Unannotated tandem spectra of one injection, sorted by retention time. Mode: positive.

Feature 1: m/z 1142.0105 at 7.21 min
574.5169,12%  575.5225,12%  590.4882,100%  1142.0138,33%

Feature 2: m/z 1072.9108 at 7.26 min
521.3810,23%  574.5145,100%  1072.9030,61%

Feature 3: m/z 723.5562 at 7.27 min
580.5361,25%  581.5403,20%  582.5416,100%  723.5629,67%

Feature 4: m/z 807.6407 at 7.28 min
537.3968,1%  579.5303,20%  580.5388,1%  623.3162,1%  624.5692,13%
720.5530,14%  748.5618,22%  776.4933,1%  807.6340,100%

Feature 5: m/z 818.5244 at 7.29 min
445.1999,4%  488.2472,3%  506.2547,2%  715.4553,16%  758.4984,100%
776.5117,12%  818.5215,35%

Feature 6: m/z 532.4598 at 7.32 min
55.0212,4%  89.0067,3%  115.0221,5%  143.0167,42%  161.0270,4%
329.2153,48%  347.2258,3%  515.4131,100%

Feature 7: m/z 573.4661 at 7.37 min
59.0632,34%  81.0692,2%  102.1320,4%  137.1364,3%  155.1378,5%
155.1492,4%  156.1486,3%  253.9762,3%  327.2599,3%  355.2808,15%
356.2841,35%  383.3142,58%  384.3191,100%  411.3472,26%  412.3502,47%
440.3874,14%

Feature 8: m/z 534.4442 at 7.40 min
55.0209,3%  115.0225,2%  117.0153,2%  143.0158,13%  144.0202,9%
145.0140,15%  161.0263,2%  264.2707,5%  329.2154,4%  330.2167,12%
331.2159,30%  349.2293,3%  411.1150,4%  439.1227,5%  517.2257,5%
517.4135,100%  534.4474,33%

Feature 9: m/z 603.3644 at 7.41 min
88.1144,100%  223.0483,77%  279.1136,97%  521.3807,96%

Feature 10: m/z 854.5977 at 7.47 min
219.1743,100%  233.1893,4%  636.4227,3%  758.5003,3%  784.5272,28%
798.5413,15%  854.5942,40%

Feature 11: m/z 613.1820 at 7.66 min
147.0657,1%  221.0871,2%  222.0864,2%  223.0791,2%  266.9966,2%
268.0046,1%  268.9961,3%  269.9996,1%  281.0493,2%  282.0508,2%
283.0459,3%  284.0478,2%  285.0079,1%  327.9691,1%  355.0677,5%
356.0688,14%  357.0677,12%  358.0688,19%  401.9821,2%  402.9765,1%
403.9859,2%  416.0446,1%  418.0227,1%  492.0550,1%  580.1055,1%
580.1346,3%  596.1545,1%  613.1828,100%

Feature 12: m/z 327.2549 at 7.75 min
57.0732,12%  59.0658,2%  67.0542,1%  98.9821,2%  109.1035,3%
127.1115,16%  152.0634,6%  153.0693,5%  168.0550,1%  174.9913,2%
175.0116,1%  202.0744,2%  204.9386,1%  215.0258,10%  216.9429,1%
222.9875,1%  224.9768,8%  228.0964,3%  229.0989,1%  233.0331,2%
251.0029,3%  251.0362,1%  251.0505,3%  265.9852,1%  266.9834,8%
267.0059,2%  310.2254,2%  327.2538,100%

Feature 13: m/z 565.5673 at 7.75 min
120.9891,1%  174.9875,2%  281.2949,9%  282.2770,22%  299.3053,11%
309.3248,10%  309.3574,1%  310.3094,30%  327.3379,10%  361.1837,2%
362.1918,6%  520.4787,2%  547.5504,4%  548.2704,1%  548.3851,8%
565.5623,100%

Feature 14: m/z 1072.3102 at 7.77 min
223.0628,1%  266.9955,1%  281.0546,4%  297.0854,1%  341.0223,4%
355.0685,14%  371.0985,18%  415.0298,2%  429.0917,10%  445.1180,8%
503.1038,2%  503.1255,1%  503.1363,1%  519.1317,4%  663.4496,3%
663.4669,2%  664.4418,2%  664.4556,3%  799.2084,1%  815.2215,1%
913.7482,2%  942.5079,2%  948.0969,1%  979.1207,1%  1037.2727,15%
1072.3096,100%

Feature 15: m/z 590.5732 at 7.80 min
89.0616,3%  133.0862,7%  151.1015,5%  177.1142,2%  195.1226,27%
200.0943,1%  200.2360,14%  391.3440,4%  573.3837,4%  590.5675,100%

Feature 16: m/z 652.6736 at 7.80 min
88.1138,14%  261.1048,11%  355.2902,5%  463.3653,7%  565.5815,14%
617.5867,17%  635.4081,11%  652.6655,100%

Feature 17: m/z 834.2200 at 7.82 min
221.0859,18%  475.0079,5%  534.9678,100%  576.9730,11%  623.0460,47%
711.0878,6%  711.1084,82%  799.1530,20%  817.1614,27%  817.2082,40%
834.2122,100%

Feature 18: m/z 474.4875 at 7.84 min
57.0744,12%  59.0642,8%  88.1147,3%  89.0619,21%  107.0702,78%
127.1150,6%  201.1524,15%  229.1835,5%  257.1714,12%  275.2566,48%
285.1698,6%  289.2722,23%  313.1918,16%  313.2009,14%  313.2108,19%
313.2305,27%  313.2698,26%  313.2945,14%  327.2544,43%  355.2845,10%
377.3331,14%  439.3719,70%  439.3883,37%  457.4590,53%  457.4770,8%
474.4854,100%

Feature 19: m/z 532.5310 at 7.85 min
55.0225,4%  89.0057,3%  115.0230,3%  143.0158,34%  151.0950,6%
161.0280,5%  327.2491,3%  329.2131,43%  347.2234,4%  371.2438,9%
413.2909,2%  497.3530,3%  515.4116,100%  532.5312,14%

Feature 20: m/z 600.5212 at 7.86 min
57.0735,3%  102.1283,8%  127.1112,2%  155.1436,2%  309.2876,2%
327.2522,25%  355.2861,13%  383.3152,64%  411.3412,22%  411.3765,3%
439.3739,77%  445.9926,5%  467.4033,7%  600.5156,100%

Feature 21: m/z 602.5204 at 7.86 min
88.1130,45%  102.1260,2%  212.1184,1%  212.1554,3%  384.3039,8%
439.3781,5%  440.3703,2%  441.3803,8%  602.5213,100%

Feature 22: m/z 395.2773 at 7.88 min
149.0263,10%  274.9413,9%  353.9480,5%  395.2741,100%

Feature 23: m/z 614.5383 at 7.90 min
59.0632,2%  88.1134,49%  100.1125,6%  252.9815,3%  267.0007,9%
268.9819,1%  281.0226,12%  295.0401,18%  299.0268,13%  313.0373,8%
327.2563,8%  355.2848,8%  357.0641,2%  411.3427,2%  425.3732,9%
439.3801,9%  453.3584,4%  453.3735,12%  453.3994,3%  453.4231,2%
549.3394,16%  563.3502,27%  579.3786,17%  597.3818,39%  597.4563,6%
614.5312,100%

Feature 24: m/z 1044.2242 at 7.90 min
221.0805,16%  355.2901,3%  400.9994,14%  521.3859,31%  594.9519,4%
608.9705,18%  728.9246,5%  742.9818,10%  744.9739,15%  802.9396,8%
831.0254,47%  831.0611,54%  833.0356,5%  833.0641,16%  847.1000,52%
891.0150,16%  905.0764,45%  921.1108,11%  921.1430,16%  935.1450,27%
937.1282,100%  937.1714,17%  993.1295,45%  1009.1461,10%  1009.1825,77%
1027.1766,35%

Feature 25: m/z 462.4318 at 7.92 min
73.0467,4%  88.1123,4%  95.0861,5%  147.0670,7%  207.0336,10%
239.2375,9%  271.1948,6%  273.1969,6%  299.2204,4%  300.2274,6%
300.3264,4%  301.1757,10%  301.2244,15%  324.9859,9%  327.2626,12%
328.2592,13%  329.2570,9%  333.2764,100%  333.3089,4%  341.0202,43%
355.2968,9%  356.3041,9%  359.0301,3%  389.3427,91%  429.0876,42%
445.1228,45%  445.3931,14%  462.4301,75%

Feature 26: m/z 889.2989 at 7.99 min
59.0616,10%  59.0690,3%  767.1724,6%  879.1777,9%  889.3073,100%

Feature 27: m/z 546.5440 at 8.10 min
71.0876,3%  85.1053,3%  89.0605,7%  133.0896,5%  151.0961,50%
155.1429,4%  327.2433,2%  328.2523,5%  329.2560,9%  333.3000,6%
347.3286,2%  355.2840,25%  356.2887,45%  357.2345,3%  357.2519,3%
357.2908,55%  371.2383,4%  383.3146,8%  384.3185,26%  385.2503,3%
385.3185,49%  399.2814,4%  413.2836,4%  427.3103,6%  505.4203,3%
529.3642,3%  529.5076,3%  546.5432,100%

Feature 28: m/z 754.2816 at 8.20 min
88.1135,67%  536.5213,5%  754.2778,100%

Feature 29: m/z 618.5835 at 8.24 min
88.0770,5%  88.1133,100%  618.5791,71%

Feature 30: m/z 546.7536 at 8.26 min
57.0753,2%  71.0893,3%  81.0731,3%  127.1152,5%  133.0878,2%
155.1390,7%  156.1479,8%  315.2912,7%  328.2552,3%  329.2645,3%
329.3011,4%  332.3310,3%  355.2859,38%  356.2872,81%  357.2272,3%
357.2873,100%  383.3134,12%  384.3182,38%  385.2628,5%  385.3212,67%
427.3121,11%  529.3672,2%  529.4175,3%  529.4581,2%  529.5020,6%

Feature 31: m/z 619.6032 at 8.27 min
88.0758,6%  88.1133,100%  89.0732,10%  89.1167,19%  228.2683,12%
419.3537,4%  475.4128,5%  537.3984,9%  553.4451,3%

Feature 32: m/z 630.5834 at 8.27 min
83.0889,1%  88.1144,1%  89.0616,1%  100.1135,20%  133.0861,2%
240.1522,2%  287.2570,2%  357.2920,1%  383.3104,2%  384.3014,1%
384.3185,2%  385.3258,2%  411.3520,1%  412.3446,3%  412.3680,1%
413.3521,8%  414.2990,1%  440.3701,4%  441.3850,3%  467.4013,1%
468.4128,5%  469.4205,7%  595.5214,2%  613.4537,4%  630.5775,100%

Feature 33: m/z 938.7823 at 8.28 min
149.0236,12%  167.0352,4%  167.0704,3%  261.1490,3%  279.1598,7%
390.0462,2%  391.2833,100%  408.3083,3%  419.3517,18%  475.4119,34%
531.4711,5%  548.5020,55%  938.7775,24%

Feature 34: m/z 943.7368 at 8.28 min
413.2651,100%  553.4585,32%  943.7320,43%

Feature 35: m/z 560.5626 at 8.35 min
88.1133,8%  89.0624,7%  133.0902,7%  135.1153,3%  151.0950,43%
170.1263,5%  170.1561,3%  171.1014,3%  227.1291,4%  347.3130,3%
353.2682,3%  355.2836,30%  356.2816,5%  357.2651,3%  371.2447,22%
371.2710,3%  381.3051,5%  385.2950,3%  399.2599,6%  399.2764,14%
399.2957,3%  413.2617,3%  441.3224,15%  441.3462,4%  525.3859,12%
543.3894,5%  543.4230,9%  560.5544,100%

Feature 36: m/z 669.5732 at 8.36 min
59.0640,100%  279.0936,88%  413.2703,17%  591.1772,10%  633.5970,14%

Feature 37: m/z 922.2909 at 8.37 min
207.0376,1%  221.0876,1%  223.0618,1%  266.9984,2%  281.0509,4%
297.0820,2%  299.0610,1%  341.0179,6%  355.0706,20%  359.0282,1%
371.0997,28%  415.0354,1%  429.0901,12%  445.1187,19%  503.1099,3%
515.4199,1%  519.1386,4%  577.1548,1%  593.1511,1%  725.1625,1%
741.1950,3%  799.1910,1%  815.2014,3%  905.4971,1%  922.2872,100%

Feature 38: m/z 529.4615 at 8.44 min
57.0729,1%  59.0622,28%  139.1212,17%  147.0435,18%  165.0530,22%
203.1041,16%  221.1164,30%  259.1688,34%  259.1916,2%  277.1795,2%
311.1192,2%  364.9818,3%  413.2617,6%  413.2889,2%  473.4011,15%
494.4156,4%  529.4584,100%

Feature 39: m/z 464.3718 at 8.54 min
74.0981,100%  88.1128,13%  149.0236,17%  149.0441,4%  171.1381,20%
223.0664,4%  341.0283,2%  343.0151,10%  429.0753,4%  429.0962,5%
431.0878,12%  447.1043,10%  447.1230,7%  447.3377,10%  447.3575,6%
464.3735,100%

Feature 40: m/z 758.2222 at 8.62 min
147.0652,2%  149.0444,1%  207.0321,2%  221.0838,6%  225.0433,1%
266.9985,1%  281.0512,24%  295.1032,2%  299.0614,5%  326.9662,2%
341.0174,12%  355.0692,10%  359.0280,2%  369.1217,1%  400.9839,1%
415.0359,10%  429.0883,16%  475.0045,1%  503.1067,23%  741.1919,1%
755.7851,1%  758.2191,100%

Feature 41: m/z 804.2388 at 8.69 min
59.0625,19%  60.0667,2%  413.2668,74%  414.2659,46%  743.8114,4%
804.2401,100%

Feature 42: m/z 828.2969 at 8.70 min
88.1145,46%  617.9318,1%  689.7683,2%  828.2958,100%

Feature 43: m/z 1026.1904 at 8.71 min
184.0750,1%  221.0822,5%  341.0142,2%  415.0354,2%  460.9554,2%
475.0089,1%  534.9594,2%  594.9363,3%  608.9835,4%  668.9520,1%
683.0075,4%  728.9223,4%  742.9890,6%  816.9945,18%  831.0410,9%
904.1097,1%  905.0580,21%  905.0986,5%  989.9949,2%  993.1402,44%
993.2018,1%  1009.1702,16%  1009.2411,1%  1026.1915,100%

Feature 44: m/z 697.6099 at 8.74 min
59.0627,18%  187.0761,1%  307.2131,2%  307.3067,1%  369.3530,1%
413.2756,3%  580.5360,2%  582.5402,8%  600.4666,5%  600.5090,1%
637.2480,1%  637.2997,1%  637.3102,3%  655.3128,1%  680.4459,2%
680.5416,1%  697.6046,100%

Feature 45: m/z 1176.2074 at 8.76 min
221.0845,2%  608.9893,1%  668.9530,1%  742.9659,3%  788.8825,2%
802.9413,2%  876.9612,7%  891.0102,4%  950.9791,1%  965.0272,27%
1039.0482,3%  1053.0931,58%  1069.1294,63%  1127.1177,2%  1141.1687,9%
1159.1802,17%  1176.2076,100%

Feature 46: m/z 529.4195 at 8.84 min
59.0632,39%  88.1212,2%  102.1287,1%  139.0915,2%  139.1222,23%
413.2685,12%  529.4178,100%

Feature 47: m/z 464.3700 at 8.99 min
74.0976,80%  88.1131,14%  102.1288,5%  117.0709,3%  141.1616,2%
149.0250,11%  149.0407,6%  165.0413,2%  171.1351,14%  181.0296,2%
223.0649,4%  256.9319,2%  276.9388,2%  297.9563,2%  299.9312,2%
341.0176,4%  342.0154,3%  343.0132,10%  343.0325,5%  361.0322,2%
403.8860,5%  417.3189,3%  423.3194,3%  429.0936,8%  431.0873,14%
447.1230,14%  447.3536,14%  464.3722,100%

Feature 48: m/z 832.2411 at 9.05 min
147.0653,1%  207.0318,1%  221.0839,6%  266.9989,1%  281.0509,11%
295.1033,2%  299.0612,2%  326.9660,1%  341.0166,4%  355.0701,36%
400.9855,1%  415.0363,5%  429.0877,7%  489.0554,1%  503.1065,7%
577.1237,3%  815.2108,2%  829.5609,1%  832.2371,100%

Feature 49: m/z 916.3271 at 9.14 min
102.1263,25%  268.9575,2%  268.9728,6%  356.9241,5%  611.8823,13%
612.8780,4%  680.2844,7%  712.3789,12%  812.4062,10%  813.4079,26%
814.3994,100%  821.4432,6%  821.4775,4%  834.3058,4%  851.4973,3%
851.5483,4%  856.5100,4%  857.4696,13%  869.5434,6%  881.5825,13%
916.3320,44%

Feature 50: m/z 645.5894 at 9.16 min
57.0729,3%  59.0616,1%  71.0852,2%  71.0963,2%  85.1023,3%
88.1137,2%  98.9850,6%  98.9972,1%  99.1199,4%  113.1309,1%
127.1459,4%  183.2109,15%  281.1848,15%  463.3913,24%  470.3535,1%
481.2576,1%  563.4526,2%  567.3925,2%  577.3329,2%  585.2664,1%
610.3755,4%  610.5700,2%  610.5979,2%  627.5604,1%  627.6152,2%
628.4446,1%  628.4676,4%  645.5905,100%

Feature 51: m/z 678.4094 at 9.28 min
360.3503,5%  361.3570,12%  362.3568,7%  641.6339,5%  642.6335,100%
643.6385,38%

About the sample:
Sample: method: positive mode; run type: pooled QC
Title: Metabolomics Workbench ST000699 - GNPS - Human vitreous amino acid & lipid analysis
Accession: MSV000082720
